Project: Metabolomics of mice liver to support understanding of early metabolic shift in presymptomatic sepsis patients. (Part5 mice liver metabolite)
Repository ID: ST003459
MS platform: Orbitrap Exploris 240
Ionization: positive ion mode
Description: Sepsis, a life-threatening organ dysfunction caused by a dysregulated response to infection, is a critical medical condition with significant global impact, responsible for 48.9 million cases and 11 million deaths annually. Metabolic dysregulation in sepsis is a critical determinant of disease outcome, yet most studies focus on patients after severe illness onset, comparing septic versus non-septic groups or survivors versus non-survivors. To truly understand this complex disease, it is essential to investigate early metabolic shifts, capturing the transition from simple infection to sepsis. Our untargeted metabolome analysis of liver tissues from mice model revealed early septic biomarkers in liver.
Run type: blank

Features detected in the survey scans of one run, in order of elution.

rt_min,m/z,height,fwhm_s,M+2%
0.29,243.123,2.1e4,77,-
0.29,467.747,2.0e4,20,-
0.29,240.891,1.8e4,37,-
0.31,135.969,4.0e5,29,-
0.31,264.873,3.6e5,228,8
0.31,263.889,3.0e5,228,20
0.31,96.982,2.1e5,24,-
0.31,148.977,2.1e5,55,-
0.31,119.959,2.0e5,29,-
0.31,88.968,1.6e5,10,-
0.31,282.883,1.5e5,228,-
0.31,115.963,1.4e5,72,-
0.31,258.901,9.9e4,40,-
0.31,484.828,9.7e4,51,-
0.31,97.966,8.9e4,32,-
0.31,173.961,8.5e4,15,-
0.31,137.970,8.5e4,72,-
0.31,75.969,6.5e4,19,-
0.31,136.986,4.8e4,67,-
0.31,205.988,4.6e4,17,-
0.31,262.878,4.6e4,67,-
0.31,139.965,3.6e4,27,-
0.31,149.985,3.2e4,18,-
0.31,283.900,3.2e4,29,-
0.31,102.971,3.2e4,5,-
0.31,290.926,2.4e4,9,-
0.31,158.974,2.4e4,13,-
0.31,163.964,2.1e4,33,-
0.31,256.906,2.1e4,37,-
0.31,189.978,1.9e4,33,-
0.31,280.903,1.9e4,11,-
0.32,148.973,4.2e4,16,-
0.32,488.822,3.6e4,51,-
0.32,267.896,2.8e4,42,-
0.32,280.888,2.3e4,10,-
0.32,284.884,2.2e4,24,-
0.32,465.807,1.9e4,49,-
0.33,400.800,2.2e5,48,14
0.33,418.811,1.3e5,47,-
0.33,398.805,5.2e4,47,-
0.33,99.964,4.3e4,27,-
0.33,71.086,2.2e4,77,-
0.34,71.973,2.7e4,12,-
0.34,417.814,2.3e4,13,-
0.35,660.308,2.9e4,24,-
0.35,253.216,2.0e4,77,-
0.35,678.338,1.9e4,17,-
0.37,399.804,4.3e4,41,-
0.37,166.988,2.9e4,53,-
0.39,85.101,2.5e4,80,-
0.40,73.028,2.5e4,77,-
0.41,257.917,3.8e4,40,-
0.41,110.060,2.0e4,75,-
0.42,102.972,2.3e4,10,-
0.42,104.951,2.1e4,48,-
0.44,478.840,2.9e4,48,-
0.46,416.816,3.2e4,43,-
0.49,480.836,1.2e5,49,-
0.49,505.831,5.0e4,51,-
0.50,463.827,5.0e4,49,-
0.50,464.826,4.6e4,50,-
0.50,170.997,2.3e4,48,-
0.52,479.854,3.3e4,43,-
0.52,260.878,2.2e4,49,-
0.55,158.029,7.8e4,31,-
0.56,445.798,3.5e4,49,-
0.57,472.731,1.9e4,44,-
0.58,172.992,1.9e5,50,-
0.60,462.825,2.7e5,51,-
0.60,463.809,6.5e4,48,-
0.60,461.830,4.1e4,49,-
0.60,439.785,2.6e4,49,-
0.61,482.836,5.2e4,52,-
0.61,171.996,2.3e4,49,-
0.62,132.066,2.0e4,78,-
0.63,118.966,1.5e5,55,-
0.67,460.830,7.0e4,51,-
0.68,154.982,4.6e4,51,-
0.83,172.008,2.7e4,43,-
0.84,114.066,8.6e4,55,-
0.92,363.790,5.2e4,54,-
0.92,203.223,2.7e4,3,-
0.94,124.039,2.1e4,80,-
0.95,88.968,2.9e4,12,-
0.99,90.971,9.9e4,70,-
1.00,130.965,1.3e5,4,-
1.00,230.890,7.0e4,3,-
1.00,116.986,6.7e4,4,-
1.00,446.853,3.8e4,4,-
1.00,347.817,2.5e4,4,-
1.00,293.899,2.1e4,8,-
1.00,88.953,2.0e4,4,-
1.01,248.901,2.2e5,4,-
1.01,102.970,1.2e5,4,-
1.01,266.912,4.8e4,5,-
1.01,120.957,3.8e4,3,-
1.01,394.831,2.9e4,4,-
1.01,376.820,2.9e4,3,-
1.01,247.916,2.8e4,3,-
1.01,266.887,2.5e4,4,-
